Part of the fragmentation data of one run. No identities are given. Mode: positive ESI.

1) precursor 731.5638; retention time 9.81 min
over 40%	184.0745	349.1967	363.2127	686.4245	687.4348	731.5627
10 to 40%	350.2059	360.2095	361.2224	364.2085

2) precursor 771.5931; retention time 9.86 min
over 40%	389.2640	391.2389	403.2469	769.6069	771.5864
10 to 40%	226.9518	390.2720	404.2475	405.2589	407.2467

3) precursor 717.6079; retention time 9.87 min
over 40%	348.2139
10 to 40%	147.1163	161.1319	229.1939	331.2576	332.2691	349.1987	349.2696	369.3483	370.3559

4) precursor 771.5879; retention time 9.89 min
over 40%	389.2596	391.2425	771.5854
10 to 40%	226.9512	390.2687	403.2433	404.2446	405.2573	407.2386	769.5931

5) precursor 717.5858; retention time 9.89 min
over 40%	331.2574	348.2154	349.1976
10 to 40%	147.1188	161.1351	319.1838	349.2596	350.2091	369.3454	715.5579

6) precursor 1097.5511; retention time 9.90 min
over 40%	226.9510
10 to 40%	158.9644	757.6039
up to 10%	226.9012	362.9278	759.5977

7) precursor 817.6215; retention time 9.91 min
over 40%	448.2698	757.6163	815.6054	817.6196
10 to 40%	389.2622	447.2679	449.2832	758.6118	814.5549	814.6306

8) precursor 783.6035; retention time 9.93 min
over 40%	419.2753
up to 10%	420.2793

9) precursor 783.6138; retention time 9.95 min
over 40%	419.2746
up to 10%	420.2760

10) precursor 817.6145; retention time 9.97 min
over 40%	449.2689	815.6138
10 to 40%	389.2663	448.2661	450.2844	451.2437	451.2855	757.6210	758.6057	815.5438

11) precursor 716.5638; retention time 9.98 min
over 40%	319.1884	348.2124
10 to 40%	320.1846	331.2617	349.2007	350.2002	369.3470
up to 10%	109.1035	147.1134	319.1263

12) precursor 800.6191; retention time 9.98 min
over 40%	419.2740	800.6222
10 to 40%	226.9519	420.2822	432.2739	433.2790	434.2766	435.2702	436.2792	758.6168

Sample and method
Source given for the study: animalia
MS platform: maXis
Preparation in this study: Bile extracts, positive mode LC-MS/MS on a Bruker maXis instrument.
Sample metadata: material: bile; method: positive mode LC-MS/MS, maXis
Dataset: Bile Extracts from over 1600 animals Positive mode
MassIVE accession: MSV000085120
